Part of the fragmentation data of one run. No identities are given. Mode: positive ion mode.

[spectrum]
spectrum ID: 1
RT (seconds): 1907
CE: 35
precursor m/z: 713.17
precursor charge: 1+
Product m/z	rel_int
361.14	1.000
353.06	0.079
260.06	0.061
346.25	0.046
328.18	0.045

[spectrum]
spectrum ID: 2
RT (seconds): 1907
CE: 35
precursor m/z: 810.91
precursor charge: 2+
Product m/z	rel_int
736.58	1.000
679.84	0.279
680.45	0.226
788.18	0.188
1164.50	0.168
722.72	0.148
666.05	0.123
1165.59	0.119
737.44	0.091
793.26	0.090
1221.55	0.074
1065.57	0.069
1222.59	0.054
994.46	0.046

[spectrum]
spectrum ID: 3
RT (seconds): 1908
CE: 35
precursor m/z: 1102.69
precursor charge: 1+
Product m/z	rel_int
666.32	1.000
665.34	0.966
1084.61	0.325
648.33	0.252
647.30	0.246
485.34	0.231
1044.53	0.204
486.37	0.200
1083.72	0.179
892.45	0.117
339.24	0.104
971.53	0.090
1043.49	0.085
608.37	0.079

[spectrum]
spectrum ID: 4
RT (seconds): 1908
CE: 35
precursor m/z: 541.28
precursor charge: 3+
Product m/z	rel_int
736.81	1.000
491.52	0.138
509.90	0.097
680.19	0.063
525.82	0.054

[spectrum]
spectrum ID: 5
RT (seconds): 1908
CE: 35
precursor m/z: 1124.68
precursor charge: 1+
Product m/z	rel_int
1066.69	1.000
1065.76	0.991
1106.70	0.285
1105.68	0.193
995.64	0.076
994.57	0.063
1096.77	0.042

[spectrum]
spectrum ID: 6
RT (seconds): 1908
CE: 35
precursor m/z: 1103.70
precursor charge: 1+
Product m/z	rel_int
666.40	1.000
667.44	0.930
1085.76	0.666
665.34	0.586
1045.51	0.570
648.53	0.342
487.32	0.266
649.45	0.227
485.33	0.181
486.24	0.168
647.33	0.159
893.39	0.126
339.54	0.117
894.41	0.114

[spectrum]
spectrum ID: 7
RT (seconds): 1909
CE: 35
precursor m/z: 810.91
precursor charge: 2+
Product m/z	rel_int
736.97	1.000
736.34	0.935
679.84	0.461
680.47	0.443
788.11	0.346
1164.46	0.291
666.08	0.268
722.64	0.245
1165.60	0.163
1221.61	0.149
793.36	0.134
1065.47	0.115
728.15	0.078
1222.63	0.060

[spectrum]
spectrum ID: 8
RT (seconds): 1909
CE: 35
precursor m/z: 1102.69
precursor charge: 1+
Product m/z	rel_int
665.29	1.000
666.29	0.646
1084.63	0.337
647.27	0.274
485.30	0.207
486.25	0.192
1083.59	0.165
648.32	0.155
1044.52	0.155
607.33	0.105
892.38	0.105
1043.43	0.091
971.49	0.090
339.17	0.089

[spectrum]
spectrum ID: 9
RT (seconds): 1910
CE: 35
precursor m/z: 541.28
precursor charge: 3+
Product m/z	rel_int
736.85	1.000
491.57	0.128
509.88	0.093
525.91	0.047
680.19	0.046

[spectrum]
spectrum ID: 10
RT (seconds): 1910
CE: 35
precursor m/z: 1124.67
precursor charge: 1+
Product m/z	rel_int
1066.69	1.000
1065.79	0.728
1106.71	0.299
1105.63	0.150
995.71	0.085
994.55	0.048

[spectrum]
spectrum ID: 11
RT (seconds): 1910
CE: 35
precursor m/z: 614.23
Product m/z	rel_int
596.91	1.000
596.20	0.775
451.22	0.716
566.97	0.672
467.48	0.467
452.28	0.422
400.25	0.392
366.32	0.365
591.01	0.350
581.28	0.323
401.25	0.248
555.00	0.245
605.25	0.229
595.26	0.223

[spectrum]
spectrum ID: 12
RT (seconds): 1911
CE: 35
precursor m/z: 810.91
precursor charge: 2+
Product m/z	rel_int
736.60	1.000
680.47	0.279
679.83	0.260
788.15	0.168
1164.57	0.157
666.12	0.148
722.64	0.144
1165.56	0.105
793.45	0.104
737.45	0.088
1065.50	0.074
1222.61	0.059
801.83	0.050
1221.54	0.049

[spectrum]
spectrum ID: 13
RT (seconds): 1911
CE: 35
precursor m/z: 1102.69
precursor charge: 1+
Product m/z	rel_int
665.33	1.000
666.33	0.556
647.31	0.249
1084.52	0.242
1083.63	0.200
485.34	0.199
648.35	0.195
1044.48	0.167
486.31	0.144
892.39	0.134
607.30	0.122
1043.40	0.117
339.21	0.083
608.45	0.061

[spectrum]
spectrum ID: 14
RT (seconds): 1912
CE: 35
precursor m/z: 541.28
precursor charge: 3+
Product m/z	rel_int
736.72	1.000
737.41	0.117
509.81	0.098
491.40	0.095
525.74	0.083
680.17	0.049

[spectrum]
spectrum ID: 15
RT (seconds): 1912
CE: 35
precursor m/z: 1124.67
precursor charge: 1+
Product m/z	rel_int
1066.66	1.000
1065.67	0.455
1106.74	0.244
1105.78	0.107
995.62	0.077
994.63	0.042

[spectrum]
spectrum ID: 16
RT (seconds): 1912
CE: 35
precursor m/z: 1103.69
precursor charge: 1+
Product m/z	rel_int
666.31	1.000
667.43	0.860
665.31	0.579
1085.67	0.536
1045.47	0.460
648.29	0.301
486.34	0.198
649.33	0.193
485.24	0.177
647.34	0.152
608.35	0.146
893.39	0.133
487.23	0.099
1044.38	0.089

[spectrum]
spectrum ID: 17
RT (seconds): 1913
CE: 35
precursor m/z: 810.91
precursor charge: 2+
Product m/z	rel_int
736.60	1.000
680.09	0.531
788.14	0.246
1164.56	0.209
737.45	0.117
722.67	0.113
793.07	0.097
1165.55	0.095
1065.46	0.091
1221.55	0.075
666.41	0.067
665.81	0.058
1222.53	0.049
994.55	0.048

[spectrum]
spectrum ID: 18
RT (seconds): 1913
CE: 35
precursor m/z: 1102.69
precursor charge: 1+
Product m/z	rel_int
665.22	1.000
666.36	0.571
1084.62	0.333
647.31	0.319
485.32	0.227
1083.58	0.216
486.28	0.161
648.34	0.159
1044.48	0.157
892.36	0.119
607.34	0.111
1043.38	0.103
891.32	0.079
504.23	0.071

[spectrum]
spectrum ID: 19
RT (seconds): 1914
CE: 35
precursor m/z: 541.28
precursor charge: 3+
Product m/z	rel_int
736.88	1.000
491.63	0.123
509.86	0.091
525.95	0.076
680.32	0.047

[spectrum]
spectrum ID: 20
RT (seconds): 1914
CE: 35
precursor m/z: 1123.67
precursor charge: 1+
Product m/z	rel_int
1066.63	1.000
1065.71	0.529
1106.72	0.242
1105.82	0.115
995.62	0.077
1038.64	0.056
994.54	0.043

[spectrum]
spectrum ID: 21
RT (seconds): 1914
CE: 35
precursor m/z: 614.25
Product m/z	rel_int
596.61	1.000
566.59	0.878
525.23	0.502
539.10	0.494
401.54	0.452
579.74	0.419
451.38	0.392
595.66	0.379
531.59	0.318
400.67	0.288
398.32	0.284
415.39	0.270
399.31	0.264
556.23	0.260

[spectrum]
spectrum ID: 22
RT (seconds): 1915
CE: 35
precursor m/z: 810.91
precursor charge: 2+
Product m/z	rel_int
736.38	1.000
680.10	0.953
737.03	0.818
1164.59	0.339
788.15	0.274
666.07	0.272
722.61	0.254
793.25	0.167
1165.59	0.153
1065.52	0.129
1221.61	0.121
727.71	0.090
994.47	0.082
1222.57	0.075

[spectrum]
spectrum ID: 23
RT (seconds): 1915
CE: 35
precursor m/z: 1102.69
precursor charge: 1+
Product m/z	rel_int
665.30	1.000
666.32	0.425
647.31	0.292
485.25	0.219
1083.64	0.203
1084.66	0.198
648.31	0.170
1043.46	0.145
486.29	0.138
892.37	0.124
607.39	0.110
1044.54	0.090
339.24	0.067
891.46	0.067

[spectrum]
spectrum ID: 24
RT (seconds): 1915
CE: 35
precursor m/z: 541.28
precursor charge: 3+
Product m/z	rel_int
736.80	1.000
491.50	0.161
509.90	0.083
680.27	0.049
525.88	0.045
497.98	0.041

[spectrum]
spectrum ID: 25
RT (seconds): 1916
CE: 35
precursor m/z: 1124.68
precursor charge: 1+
Product m/z	rel_int
1066.64	1.000
1065.67	0.984
1106.64	0.259
1105.63	0.229
994.66	0.086
995.66	0.066
1038.68	0.042
1037.64	0.041

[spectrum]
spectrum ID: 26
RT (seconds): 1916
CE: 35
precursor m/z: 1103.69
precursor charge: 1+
Product m/z	rel_int
666.34	1.000
667.38	0.652
1085.68	0.478
665.25	0.443
648.41	0.352
1045.49	0.191
486.26	0.185
649.39	0.166
647.49	0.165
1084.50	0.162
485.23	0.153
487.33	0.136
893.59	0.125
608.28	0.096

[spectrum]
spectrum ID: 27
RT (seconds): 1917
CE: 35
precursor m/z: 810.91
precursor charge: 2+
Product m/z	rel_int
736.61	1.000
680.14	0.444
666.09	0.165
1164.55	0.161
788.09	0.152
793.49	0.127
1165.60	0.105
737.57	0.103
1065.57	0.066
722.98	0.059
722.38	0.055
1221.62	0.053
680.99	0.052
801.68	0.050

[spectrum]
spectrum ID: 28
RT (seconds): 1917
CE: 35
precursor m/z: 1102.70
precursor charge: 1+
Product m/z	rel_int
666.31	1.000
665.30	0.986
1084.71	0.344
647.29	0.287
485.37	0.239
648.27	0.222
1083.84	0.217
1044.45	0.189
486.29	0.184
892.42	0.145
1043.64	0.132
608.30	0.112
893.42	0.093
607.26	0.088

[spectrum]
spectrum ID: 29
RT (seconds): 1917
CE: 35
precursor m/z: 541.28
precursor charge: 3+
Product m/z	rel_int
736.80	1.000
491.52	0.111
509.93	0.078
680.21	0.056
525.97	0.049

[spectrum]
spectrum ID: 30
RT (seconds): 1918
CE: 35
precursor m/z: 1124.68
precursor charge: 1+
Product m/z	rel_int
1066.68	1.000
1065.67	0.625
1106.70	0.249
1105.80	0.149
995.60	0.072
994.70	0.062
1096.61	0.048
1038.66	0.044

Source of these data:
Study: Comparison of leaf metabolites among spinach varieties 2
